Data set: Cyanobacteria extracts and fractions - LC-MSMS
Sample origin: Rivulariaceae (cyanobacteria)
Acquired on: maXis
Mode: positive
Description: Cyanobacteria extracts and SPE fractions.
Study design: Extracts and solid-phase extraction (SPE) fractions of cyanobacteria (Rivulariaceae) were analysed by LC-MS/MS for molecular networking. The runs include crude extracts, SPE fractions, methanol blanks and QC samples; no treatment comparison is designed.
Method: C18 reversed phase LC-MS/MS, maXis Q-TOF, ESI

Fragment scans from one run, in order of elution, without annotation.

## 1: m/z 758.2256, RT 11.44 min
mz:147.040 | intensity:156 / mz:149.019 | intensity:206 / mz:167.032 | intensity:200 / mz:221.067 | intensity:233 / mz:225.027 | intensity:182 / mz:239.079 | intensity:403 / mz:241.075 | intensity:100 / mz:281.038 | intensity:433 / mz:282.041 | intensity:129 / mz:284.999 | intensity:98 / mz:299.049 | intensity:1000 / mz:300.049 | intensity:234 / mz:301.048 | intensity:197 / mz:341.008 | intensity:291 / mz:344.966 | intensity:128 / mz:355.061 | intensity:440 / mz:356.061 | intensity:156 / mz:357.059 | intensity:86 / mz:359.021 | intensity:611 / mz:360.021 | intensity:215 / mz:361.023 | intensity:79 / mz:415.031 | intensity:420 / mz:416.035 | intensity:192 / mz:417.026 | intensity:111 / mz:429.083 | intensity:205 / mz:430.083 | intensity:116 / mz:503.101 | intensity:214 / mz:504.105 | intensity:96

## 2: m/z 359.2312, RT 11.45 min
mz:90.945 | intensity:116 / mz:134.000 | intensity:52 / mz:315.126 | intensity:56 / mz:359.230 | intensity:1000

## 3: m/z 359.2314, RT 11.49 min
mz:90.943 | intensity:227 / mz:158.937 | intensity:81 / mz:357.199 | intensity:72 / mz:359.230 | intensity:1000

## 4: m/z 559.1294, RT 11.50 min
mz:90.943 | intensity:65 / mz:132.959 | intensity:72 / mz:137.031 | intensity:62 / mz:158.939 | intensity:67 / mz:217.001 | intensity:58 / mz:217.068 | intensity:76 / mz:226.937 | intensity:87 / mz:559.131 | intensity:1000

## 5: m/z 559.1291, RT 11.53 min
mz:148.994 | intensity:141 / mz:167.037 | intensity:137 / mz:175.010 | intensity:161 / mz:559.134 | intensity:1000

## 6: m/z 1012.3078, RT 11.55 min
mz:167.034 | intensity:71 / mz:223.048 | intensity:231 / mz:225.023 | intensity:105 / mz:237.063 | intensity:732 / mz:238.064 | intensity:138 / mz:239.075 | intensity:119 / mz:281.036 | intensity:100 / mz:284.995 | intensity:195 / mz:297.073 | intensity:101 / mz:299.050 | intensity:444 / mz:300.051 | intensity:203 / mz:341.008 | intensity:77 / mz:355.060 | intensity:1000 / mz:356.061 | intensity:476 / mz:357.059 | intensity:237 / mz:359.019 | intensity:329 / mz:360.019 | intensity:81 / mz:371.092 | intensity:518 / mz:372.094 | intensity:155 / mz:373.085 | intensity:64 / mz:415.030 | intensity:87 / mz:429.083 | intensity:380 / mz:430.082 | intensity:251 / mz:431.093 | intensity:71 / mz:445.117 | intensity:129 / mz:446.114 | intensity:84 / mz:503.098 | intensity:113 / mz:566.072 | intensity:63

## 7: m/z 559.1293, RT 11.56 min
mz:148.957 | intensity:101 / mz:158.943 | intensity:123 / mz:225.041 | intensity:117 / mz:226.929 | intensity:95 / mz:299.044 | intensity:120 / mz:300.051 | intensity:121 / mz:303.148 | intensity:82 / mz:357.056 | intensity:112 / mz:559.133 | intensity:1000

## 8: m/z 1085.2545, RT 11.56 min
mz:150.989 | intensity:59 / mz:355.061 | intensity:48 / mz:373.063 | intensity:60 / mz:447.084 | intensity:153 / mz:448.084 | intensity:80 / mz:449.083 | intensity:55 / mz:467.099 | intensity:185 / mz:468.102 | intensity:94 / mz:521.108 | intensity:461 / mz:522.109 | intensity:141 / mz:523.097 | intensity:214 / mz:541.118 | intensity:642 / mz:542.118 | intensity:169 / mz:543.119 | intensity:139 / mz:544.117 | intensity:72 / mz:595.125 | intensity:99 / mz:596.136 | intensity:57 / mz:615.139 | intensity:199 / mz:616.137 | intensity:127 / mz:617.133 | intensity:78 / mz:863.099 | intensity:47 / mz:1017.267 | intensity:1000 / mz:1018.268 | intensity:770 / mz:1019.268 | intensity:726 / mz:1020.269 | intensity:507 / mz:1021.260 | intensity:163 / mz:1022.273 | intensity:84 / mz:1082.226 | intensity:60

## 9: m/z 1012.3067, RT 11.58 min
mz:223.046 | intensity:70 / mz:237.062 | intensity:567 / mz:238.062 | intensity:114 / mz:239.074 | intensity:76 / mz:281.039 | intensity:85 / mz:284.996 | intensity:97 / mz:297.066 | intensity:61 / mz:299.050 | intensity:281 / mz:300.049 | intensity:91 / mz:301.045 | intensity:55 / mz:341.008 | intensity:94 / mz:355.060 | intensity:1000 / mz:356.061 | intensity:219 / mz:357.058 | intensity:133 / mz:358.057 | intensity:56 / mz:359.018 | intensity:254 / mz:360.021 | intensity:104 / mz:361.017 | intensity:103 / mz:371.093 | intensity:379 / mz:372.094 | intensity:128 / mz:373.087 | intensity:95 / mz:415.030 | intensity:89 / mz:429.082 | intensity:275 / mz:430.084 | intensity:127 / mz:431.083 | intensity:71 / mz:445.114 | intensity:155 / mz:446.109 | intensity:60 / mz:503.102 | intensity:72

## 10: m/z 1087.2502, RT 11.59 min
mz:299.046 | intensity:42 / mz:373.065 | intensity:38 / mz:447.086 | intensity:165 / mz:448.088 | intensity:76 / mz:467.096 | intensity:190 / mz:468.101 | intensity:50 / mz:469.100 | intensity:60 / mz:470.088 | intensity:38 / mz:521.106 | intensity:431 / mz:522.108 | intensity:223 / mz:523.106 | intensity:117 / mz:541.116 | intensity:463 / mz:542.117 | intensity:219 / mz:543.119 | intensity:154 / mz:544.118 | intensity:76 / mz:595.128 | intensity:115 / mz:596.126 | intensity:65 / mz:597.126 | intensity:67 / mz:615.139 | intensity:131 / mz:616.143 | intensity:86 / mz:617.142 | intensity:63 / mz:1017.267 | intensity:1000 / mz:1018.266 | intensity:913 / mz:1019.268 | intensity:676 / mz:1020.266 | intensity:445 / mz:1021.266 | intensity:221 / mz:1022.263 | intensity:85 / mz:1023.274 | intensity:47

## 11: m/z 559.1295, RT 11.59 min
mz:357.052 | intensity:61 / mz:559.131 | intensity:1000

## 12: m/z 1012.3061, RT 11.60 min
mz:223.046 | intensity:101 / mz:225.025 | intensity:79 / mz:237.062 | intensity:574 / mz:238.063 | intensity:120 / mz:239.076 | intensity:116 / mz:281.037 | intensity:125 / mz:284.996 | intensity:148 / mz:297.071 | intensity:75 / mz:299.049 | intensity:383 / mz:300.049 | intensity:92 / mz:301.044 | intensity:63 / mz:341.007 | intensity:96 / mz:355.061 | intensity:1000 / mz:356.062 | intensity:360 / mz:357.056 | intensity:231 / mz:359.018 | intensity:288 / mz:360.020 | intensity:145 / mz:371.093 | intensity:532 / mz:372.095 | intensity:144 / mz:373.085 | intensity:101 / mz:415.031 | intensity:65 / mz:429.082 | intensity:410 / mz:430.084 | intensity:128 / mz:431.085 | intensity:88 / mz:445.116 | intensity:146 / mz:446.114 | intensity:70 / mz:503.103 | intensity:92 / mz:504.103 | intensity:64

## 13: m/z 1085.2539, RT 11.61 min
mz:150.994 | intensity:50 / mz:373.061 | intensity:63 / mz:447.085 | intensity:195 / mz:449.081 | intensity:55 / mz:467.098 | intensity:137 / mz:468.095 | intensity:61 / mz:521.106 | intensity:477 / mz:522.109 | intensity:201 / mz:523.107 | intensity:142 / mz:524.101 | intensity:43 / mz:541.118 | intensity:544 / mz:542.120 | intensity:294 / mz:543.115 | intensity:176 / mz:544.118 | intensity:78 / mz:595.132 | intensity:134 / mz:596.126 | intensity:90 / mz:597.115 | intensity:59 / mz:615.136 | intensity:143 / mz:616.142 | intensity:123 / mz:617.138 | intensity:101 / mz:1017.264 | intensity:1000 / mz:1018.266 | intensity:879 / mz:1019.266 | intensity:876 / mz:1020.267 | intensity:398 / mz:1021.264 | intensity:192 / mz:1022.262 | intensity:56 / mz:1040.265 | intensity:39 / mz:1082.245 | intensity:40

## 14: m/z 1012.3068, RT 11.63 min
mz:149.020 | intensity:67 / mz:223.046 | intensity:114 / mz:225.025 | intensity:80 / mz:237.062 | intensity:653 / mz:238.064 | intensity:112 / mz:239.073 | intensity:72 / mz:281.038 | intensity:97 / mz:284.995 | intensity:134 / mz:297.068 | intensity:73 / mz:299.050 | intensity:354 / mz:300.052 | intensity:82 / mz:341.008 | intensity:98 / mz:355.060 | intensity:1000 / mz:356.061 | intensity:336 / mz:357.061 | intensity:244 / mz:359.019 | intensity:445 / mz:360.022 | intensity:133 / mz:361.018 | intensity:75 / mz:371.092 | intensity:389 / mz:372.094 | intensity:143 / mz:373.089 | intensity:114 / mz:415.030 | intensity:63 / mz:429.083 | intensity:457 / mz:430.083 | intensity:126 / mz:431.082 | intensity:107 / mz:445.114 | intensity:186 / mz:446.114 | intensity:70 / mz:503.105 | intensity:69

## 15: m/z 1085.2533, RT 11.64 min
mz:299.042 | intensity:44 / mz:373.061 | intensity:70 / mz:447.088 | intensity:180 / mz:448.087 | intensity:39 / mz:449.084 | intensity:33 / mz:467.096 | intensity:134 / mz:468.096 | intensity:58 / mz:521.107 | intensity:506 / mz:522.109 | intensity:180 / mz:523.104 | intensity:116 / mz:541.118 | intensity:574 / mz:542.118 | intensity:193 / mz:543.118 | intensity:167 / mz:544.112 | intensity:63 / mz:595.128 | intensity:138 / mz:596.134 | intensity:85 / mz:597.126 | intensity:50 / mz:615.140 | intensity:150 / mz:616.141 | intensity:56 / mz:617.136 | intensity:48 / mz:689.161 | intensity:34 / mz:1017.269 | intensity:1000 / mz:1018.267 | intensity:805 / mz:1019.268 | intensity:791 / mz:1020.266 | intensity:500 / mz:1021.266 | intensity:184 / mz:1022.272 | intensity:98 / mz:1082.248 | intensity:47

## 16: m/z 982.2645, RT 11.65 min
mz:149.018 | intensity:46 / mz:223.045 | intensity:260 / mz:225.026 | intensity:66 / mz:281.037 | intensity:120 / mz:284.994 | intensity:122 / mz:285.996 | intensity:37 / mz:297.070 | intensity:118 / mz:298.069 | intensity:62 / mz:299.050 | intensity:258 / mz:300.048 | intensity:111 / mz:341.008 | intensity:108 / mz:342.011 | intensity:39 / mz:355.061 | intensity:1000 / mz:356.063 | intensity:356 / mz:357.059 | intensity:177 / mz:359.022 | intensity:292 / mz:360.019 | intensity:122 / mz:361.019 | intensity:61 / mz:371.093 | intensity:491 / mz:372.094 | intensity:186 / mz:373.084 | intensity:89 / mz:429.084 | intensity:318 / mz:430.084 | intensity:165 / mz:431.080 | intensity:81 / mz:445.114 | intensity:223 / mz:446.117 | intensity:56 / mz:447.114 | intensity:54 / mz:503.106 | intensity:61

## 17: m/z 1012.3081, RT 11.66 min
mz:167.032 | intensity:51 / mz:223.046 | intensity:126 / mz:225.026 | intensity:71 / mz:237.062 | intensity:688 / mz:238.064 | intensity:139 / mz:239.076 | intensity:84 / mz:281.037 | intensity:116 / mz:284.996 | intensity:113 / mz:297.070 | intensity:64 / mz:299.049 | intensity:316 / mz:300.050 | intensity:84 / mz:341.008 | intensity:106 / mz:355.061 | intensity:1000 / mz:356.061 | intensity:308 / mz:357.060 | intensity:161 / mz:359.020 | intensity:421 / mz:360.019 | intensity:111 / mz:361.018 | intensity:72 / mz:371.093 | intensity:424 / mz:372.092 | intensity:146 / mz:373.084 | intensity:118 / mz:415.029 | intensity:67 / mz:429.083 | intensity:395 / mz:430.084 | intensity:182 / mz:431.079 | intensity:92 / mz:445.114 | intensity:116 / mz:446.118 | intensity:79 / mz:503.103 | intensity:61

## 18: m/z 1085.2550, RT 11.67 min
mz:150.991 | intensity:31 / mz:299.043 | intensity:31 / mz:373.065 | intensity:45 / mz:447.087 | intensity:226 / mz:448.086 | intensity:58 / mz:467.098 | intensity:172 / mz:468.101 | intensity:39 / mz:521.108 | intensity:493 / mz:522.111 | intensity:193 / mz:523.103 | intensity:95 / mz:524.108 | intensity:40 / mz:541.118 | intensity:460 / mz:542.121 | intensity:310 / mz:543.117 | intensity:191 / mz:595.128 | intensity:96 / mz:596.128 | intensity:66 / mz:597.129 | intensity:49 / mz:615.138 | intensity:169 / mz:616.137 | intensity:84 / mz:617.138 | intensity:66 / mz:1017.269 | intensity:969 / mz:1018.268 | intensity:1000 / mz:1019.266 | intensity:969 / mz:1020.266 | intensity:493 / mz:1021.269 | intensity:213 / mz:1022.265 | intensity:79 / mz:1082.247 | intensity:43 / mz:1083.245 | intensity:35

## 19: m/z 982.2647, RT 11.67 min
mz:149.020 | intensity:35 / mz:223.046 | intensity:249 / mz:225.026 | intensity:58 / mz:281.036 | intensity:96 / mz:282.038 | intensity:37 / mz:284.995 | intensity:137 / mz:297.067 | intensity:98 / mz:299.050 | intensity:340 / mz:300.052 | intensity:99 / mz:341.005 | intensity:123 / mz:355.060 | intensity:1000 / mz:356.061 | intensity:350 / mz:357.059 | intensity:217 / mz:358.058 | intensity:80 / mz:359.019 | intensity:397 / mz:360.022 | intensity:68 / mz:361.018 | intensity:45 / mz:371.093 | intensity:626 / mz:372.093 | intensity:160 / mz:373.085 | intensity:108 / mz:415.028 | intensity:71 / mz:416.029 | intensity:41 / mz:429.082 | intensity:229 / mz:430.082 | intensity:160 / mz:431.078 | intensity:54 / mz:445.116 | intensity:212 / mz:446.113 | intensity:72 / mz:447.112 | intensity:38

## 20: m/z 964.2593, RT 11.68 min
mz:149.019 | intensity:226 / mz:167.031 | intensity:267 / mz:221.066 | intensity:312 / mz:225.027 | intensity:258 / mz:239.077 | intensity:523 / mz:266.984 | intensity:98 / mz:281.038 | intensity:337 / mz:284.995 | intensity:142 / mz:299.050 | intensity:1000 / mz:300.050 | intensity:157 / mz:301.050 | intensity:117 / mz:313.103 | intensity:92 / mz:341.005 | intensity:171 / mz:344.965 | intensity:94 / mz:355.061 | intensity:622 / mz:356.065 | intensity:104 / mz:357.055 | intensity:134 / mz:359.019 | intensity:645 / mz:360.024 | intensity:197 / mz:361.021 | intensity:136 / mz:415.032 | intensity:283 / mz:417.021 | intensity:105 / mz:429.084 | intensity:406 / mz:430.079 | intensity:84 / mz:431.079 | intensity:137 / mz:503.105 | intensity:125 / mz:504.105 | intensity:108 / mz:505.094 | intensity:80

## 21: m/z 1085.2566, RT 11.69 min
mz:311.093 | intensity:47 / mz:359.018 | intensity:51 / mz:373.056 | intensity:77 / mz:447.085 | intensity:160 / mz:448.090 | intensity:66 / mz:449.088 | intensity:53 / mz:467.101 | intensity:105 / mz:521.107 | intensity:282 / mz:522.108 | intensity:198 / mz:523.107 | intensity:83 / mz:541.118 | intensity:458 / mz:542.120 | intensity:336 / mz:543.111 | intensity:181 / mz:544.111 | intensity:45 / mz:595.132 | intensity:136 / mz:596.124 | intensity:76 / mz:615.143 | intensity:209 / mz:616.137 | intensity:76 / mz:617.139 | intensity:76 / mz:618.145 | intensity:82 / mz:1017.269 | intensity:1000 / mz:1018.264 | intensity:889 / mz:1019.263 | intensity:753 / mz:1020.258 | intensity:386 / mz:1021.274 | intensity:193 / mz:1022.248 | intensity:46 / mz:1082.249 | intensity:100 / mz:1083.242 | intensity:115

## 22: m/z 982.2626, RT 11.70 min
mz:147.040 | intensity:41 / mz:167.032 | intensity:54 / mz:223.045 | intensity:195 / mz:225.027 | intensity:40 / mz:239.080 | intensity:30 / mz:266.984 | intensity:57 / mz:281.035 | intensity:74 / mz:284.996 | intensity:175 / mz:285.997 | intensity:38 / mz:299.051 | intensity:292 / mz:300.047 | intensity:65 / mz:301.049 | intensity:81 / mz:341.006 | intensity:61 / mz:355.059 | intensity:1000 / mz:356.059 | intensity:302 / mz:357.055 | intensity:196 / mz:359.020 | intensity:243 / mz:360.018 | intensity:75 / mz:371.091 | intensity:288 / mz:372.093 | intensity:181 / mz:373.085 | intensity:71 / mz:415.035 | intensity:41 / mz:429.081 | intensity:322 / mz:430.084 | intensity:143 / mz:431.082 | intensity:36 / mz:445.108 | intensity:140 / mz:446.113 | intensity:34 / mz:503.112 | intensity:36

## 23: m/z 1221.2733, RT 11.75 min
mz:285.020 | intensity:109 / mz:467.098 | intensity:381 / mz:468.094 | intensity:106 / mz:469.092 | intensity:114 / mz:541.118 | intensity:1000 / mz:542.118 | intensity:476 / mz:543.118 | intensity:312 / mz:544.119 | intensity:143 / mz:581.108 | intensity:91 / mz:582.116 | intensity:73 / mz:615.139 | intensity:304 / mz:616.141 | intensity:164 / mz:617.134 | intensity:64 / mz:655.133 | intensity:276 / mz:656.134 | intensity:218 / mz:657.130 | intensity:112 / mz:689.163 | intensity:92 / mz:690.164 | intensity:73 / mz:691.154 | intensity:58 / mz:729.151 | intensity:86 / mz:730.153 | intensity:73 / mz:1151.287 | intensity:517 / mz:1152.288 | intensity:493 / mz:1153.285 | intensity:558 / mz:1154.292 | intensity:334 / mz:1155.292 | intensity:262 / mz:1156.283 | intensity:125 / mz:1157.278 | intensity:58

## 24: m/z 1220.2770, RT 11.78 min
mz:210.998 | intensity:65 / mz:285.025 | intensity:156 / mz:467.096 | intensity:259 / mz:468.098 | intensity:108 / mz:469.096 | intensity:60 / mz:541.118 | intensity:1000 / mz:542.120 | intensity:414 / mz:543.116 | intensity:382 / mz:544.117 | intensity:77 / mz:581.112 | intensity:105 / mz:615.142 | intensity:312 / mz:616.140 | intensity:108 / mz:617.137 | intensity:110 / mz:618.134 | intensity:62 / mz:655.137 | intensity:263 / mz:656.129 | intensity:162 / mz:657.129 | intensity:108 / mz:690.158 | intensity:63 / mz:691.159 | intensity:78 / mz:729.154 | intensity:95 / mz:730.149 | intensity:92 / mz:1151.287 | intensity:628 / mz:1152.288 | intensity:621 / mz:1153.290 | intensity:671 / mz:1154.288 | intensity:439 / mz:1155.286 | intensity:247 / mz:1156.293 | intensity:83 / mz:1157.285 | intensity:62

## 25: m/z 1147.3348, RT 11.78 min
mz:167.034 | intensity:59 / mz:239.080 | intensity:58 / mz:281.037 | intensity:86 / mz:284.998 | intensity:92 / mz:285.997 | intensity:65 / mz:297.068 | intensity:102 / mz:299.051 | intensity:218 / mz:341.007 | intensity:94 / mz:343.010 | intensity:56 / mz:355.059 | intensity:1000 / mz:356.059 | intensity:331 / mz:357.059 | intensity:144 / mz:359.019 | intensity:298 / mz:360.017 | intensity:103 / mz:361.024 | intensity:58 / mz:371.090 | intensity:537 / mz:372.092 | intensity:182 / mz:373.087 | intensity:91 / mz:415.031 | intensity:76 / mz:429.085 | intensity:306 / mz:430.085 | intensity:145 / mz:431.078 | intensity:109 / mz:445.113 | intensity:228 / mz:446.120 | intensity:71 / mz:447.115 | intensity:68 / mz:503.103 | intensity:59 / mz:1143.217 | intensity:78 / mz:1144.206 | intensity:76

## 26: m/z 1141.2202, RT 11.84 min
mz:221.065 | intensity:31 / mz:285.025 | intensity:34 / mz:1138.236 | intensity:35 / mz:1139.221 | intensity:1000 / mz:1141.217 | intensity:827

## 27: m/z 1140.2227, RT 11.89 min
mz:239.077 | intensity:66 / mz:1137.235 | intensity:71 / mz:1138.234 | intensity:108 / mz:1140.215 | intensity:1000

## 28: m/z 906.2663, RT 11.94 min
mz:73.012 | intensity:95 / mz:147.041 | intensity:110 / mz:149.021 | intensity:184 / mz:167.034 | intensity:177 / mz:207.013 | intensity:115 / mz:221.066 | intensity:243 / mz:225.025 | intensity:158 / mz:226.025 | intensity:78 / mz:239.077 | intensity:427 / mz:281.038 | intensity:240 / mz:285.001 | intensity:103 / mz:295.092 | intensity:205 / mz:299.050 | intensity:346 / mz:300.054 | intensity:94 / mz:341.011 | intensity:162 / mz:355.060 | intensity:1000 / mz:356.061 | intensity:256 / mz:357.056 | intensity:182 / mz:359.019 | intensity:577 / mz:361.018 | intensity:76 / mz:415.027 | intensity:76 / mz:416.029 | intensity:85 / mz:418.989 | intensity:98 / mz:429.081 | intensity:923 / mz:430.081 | intensity:351 / mz:431.078 | intensity:237 / mz:625.259 | intensity:89 / mz:904.577 | intensity:89

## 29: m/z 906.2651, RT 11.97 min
mz:147.040 | intensity:71 / mz:149.019 | intensity:123 / mz:167.033 | intensity:135 / mz:221.064 | intensity:255 / mz:225.026 | intensity:195 / mz:239.078 | intensity:449 / mz:240.081 | intensity:73 / mz:281.036 | intensity:123 / mz:284.994 | intensity:96 / mz:285.996 | intensity:52 / mz:295.093 | intensity:123 / mz:299.050 | intensity:392 / mz:300.049 | intensity:71 / mz:341.008 | intensity:60 / mz:342.008 | intensity:63 / mz:355.062 | intensity:1000 / mz:356.061 | intensity:275 / mz:357.059 | intensity:219 / mz:359.021 | intensity:385 / mz:360.021 | intensity:189 / mz:361.018 | intensity:65 / mz:409.077 | intensity:65 / mz:415.027 | intensity:104 / mz:416.029 | intensity:51 / mz:418.999 | intensity:51 / mz:429.083 | intensity:556 / mz:430.084 | intensity:267 / mz:503.101 | intensity:61

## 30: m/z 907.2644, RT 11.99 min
mz:73.011 | intensity:64 / mz:149.019 | intensity:148 / mz:167.033 | intensity:153 / mz:221.067 | intensity:285 / mz:225.027 | intensity:211 / mz:239.079 | intensity:500 / mz:240.079 | intensity:127 / mz:281.039 | intensity:252 / mz:284.999 | intensity:75 / mz:295.089 | intensity:117 / mz:299.048 | intensity:510 / mz:300.049 | intensity:137 / mz:301.046 | intensity:86 / mz:341.009 | intensity:196 / mz:355.060 | intensity:1000 / mz:356.061 | intensity:387 / mz:357.058 | intensity:181 / mz:359.020 | intensity:433 / mz:360.020 | intensity:113 / mz:361.018 | intensity:118 / mz:369.120 | intensity:75 / mz:415.031 | intensity:143 / mz:418.992 | intensity:77 / mz:429.081 | intensity:826 / mz:430.082 | intensity:306 / mz:431.082 | intensity:188 / mz:432.085 | intensity:73 / mz:503.104 | intensity:74
